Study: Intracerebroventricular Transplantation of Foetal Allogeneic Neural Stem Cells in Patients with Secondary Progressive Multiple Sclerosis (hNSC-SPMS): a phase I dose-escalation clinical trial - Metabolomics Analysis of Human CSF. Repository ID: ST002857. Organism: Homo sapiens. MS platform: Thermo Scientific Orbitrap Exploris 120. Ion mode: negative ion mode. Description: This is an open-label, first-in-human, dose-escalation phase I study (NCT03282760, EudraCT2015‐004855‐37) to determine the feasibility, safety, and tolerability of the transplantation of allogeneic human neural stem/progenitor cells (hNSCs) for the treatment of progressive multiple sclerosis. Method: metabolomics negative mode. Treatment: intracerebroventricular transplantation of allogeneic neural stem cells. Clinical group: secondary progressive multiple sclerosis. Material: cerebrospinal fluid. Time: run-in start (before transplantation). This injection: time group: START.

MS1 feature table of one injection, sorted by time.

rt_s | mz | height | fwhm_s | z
46 | 810.8832 | 4.6e5 | 6 | -
46 | 599.4565 | 3.0e5 | 3 | -
46 | 676.9056 | 3.0e5 | 6 | -
46 | 581.9143 | 2.8e5 | 4 | -
46 | 777.8978 | 2.5e5 | 4 | -
46 | 729.8872 | 2.3e5 | 5 | -
46 | 698.9185 | 2.3e5 | 6 | -
46 | 813.9069 | 2.1e5 | 4 | -
46 | 649.9017 | 2.0e5 | 6 | -
46 | 611.4372 | 1.7e5 | 3 | -
46 | 688.8864 | 1.7e5 | 2 | -
46 | 801.9279 | 1.6e5 | 3 | -
46 | 836.8595 | 1.6e5 | 4 | -
46 | 611.9432 | 6.6e5 | 6 | -
46 | 569.9339 | 5.0e5 | 6 | -
46 | 683.9134 | 3.8e5 | 6 | -
46 | 521.9244 | 3.3e5 | 4 | -
46 | 686.9380 | 3.0e5 | 6 | -
46 | 852.8929 | 2.5e5 | 3 | -
46 | 635.9041 | 2.5e5 | 6 | -
46 | 539.4666 | 2.3e5 | 3 | -
46 | 616.9154 | 2.2e5 | 3 | -
46 | 832.8966 | 2.0e5 | 4 | -
46 | 851.8833 | 2.0e5 | 2 | -
46 | 594.9612 | 1.7e5 | 2 | -
46 | 885.8790 | 1.6e5 | 2 | -
46 | 557.9535 | 7.5e5 | 6 | -
46 | 582.9223 | 4.4e5 | 5 | -
46 | 608.9005 | 4.1e5 | 8 | -
46 | 528.9322 | 4.0e5 | 6 | -
46 | 611.9149 | 2.4e5 | 2 | -
46 | 712.9634 | 2.3e5 | 6 | -
46 | 734.4417 | 1.6e5 | 2 | -
46 | 909.9243 | 1.5e5 | 3 | -
47 | 868.9252 | 6.6e5 | 6 | -
47 | 624.9319 | 5.8e5 | 6 | -
47 | 589.9302 | 4.4e5 | 6 | -
47 | 746.9286 | 3.8e5 | 6 | -
47 | 509.9438 | 3.4e5 | 3 | -
47 | 770.8892 | 2.3e5 | 5 | -
47 | 736.8966 | 1.7e5 | 2 | -
47 | 910.8744 | 1.6e5 | 2 | -
47 | 658.9548 | 1.4e5 | 4 | -
47 | 590.9677 | 5.2e5 | 7 | -
47 | 693.9455 | 4.9e5 | 4 | -
47 | 662.9083 | 4.9e5 | 6 | -
47 | 726.9320 | 3.9e5 | 6 | -
47 | 697.9115 | 3.5e5 | 6 | -
47 | 645.9365 | 3.1e5 | 6 | -
47 | 495.9465 | 3.0e5 | 3 | -
47 | 615.9082 | 2.9e5 | 7 | -
47 | 180.0666 | 2.3e5 | 2 | -
47 | 719.9243 | 2.3e5 | 3 | -
47 | 695.8945 | 1.9e5 | 3 | -
47 | 760.8850 | 1.9e5 | 6 | -
47 | 555.9180 | 1.9e5 | 2 | -
47 | 213.0856 | 1.8e5 | 3 | -
47 | 682.9161 | 1.4e5 | 4 | -
47 | 536.9479 | 5.2e5 | 5 | -
47 | 603.9277 | 4.7e5 | 6 | -
47 | 663.9176 | 3.8e5 | 6 | -
47 | 572.9586 | 3.3e5 | 6 | -
47 | 767.9338 | 3.2e5 | 5 | -
47 | 798.9024 | 2.7e5 | 4 | -
47 | 667.9437 | 2.7e5 | 7 | -
47 | 878.8703 | 2.7e5 | 6 | -
47 | 658.0002 | 2.7e5 | 8 | -
47 | 654.9211 | 2.5e5 | 8 | -
47 | 626.9371 | 2.5e5 | 5 | -
47 | 714.8646 | 2.4e5 | 5 | -
47 | 674.4513 | 2.2e5 | 3 | -
47 | 660.4542 | 2.1e5 | 5 | -
47 | 566.4704 | 1.9e5 | 4 | -
47 | 618.9222 | 1.9e5 | 3 | -
47 | 932.8790 | 1.8e5 | 5 | -
47 | 780.9207 | 1.8e5 | 2 | -
47 | 952.9420 | 1.5e5 | 3 | -
47 | 429.0231 | 1.5e5 | 4 | -
47 | 686.4323 | 1.5e5 | 2 | -
47 | 635.9915 | 1.5e5 | 2 | -
47 | 610.9352 | 6.9e5 | 6 | -
47 | 659.9520 | 6.3e5 | 5 | -
47 | 545.9726 | 6.1e5 | 6 | -
47 | 728.8803 | 5.4e5 | 6 | -
47 | 705.9260 | 5.2e5 | 6 | -
47 | 647.9715 | 4.9e5 | 6 | -
47 | 892.8862 | 4.8e5 | 5 | -
47 | 576.9520 | 4.4e5 | 7 | -
47 | 724.9151 | 4.1e5 | 4 | -
47 | 738.9133 | 4.0e5 | 4 | -
47 | 712.9344 | 3.9e5 | 6 | -
47 | 757.9014 | 3.3e5 | 3 | -
47 | 675.8981 | 3.2e5 | 4 | -
47 | 717.9071 | 3.2e5 | 4 | -
47 | 753.9362 | 2.9e5 | 5 | -
47 | 791.8947 | 2.7e5 | 5 | -
47 | 709.8917 | 2.6e5 | 5 | -
47 | 573.9557 | 2.4e5 | 4 | -
47 | 873.8981 | 1.9e5 | 4 | -
47 | 749.9470 | 1.6e5 | 4 | -
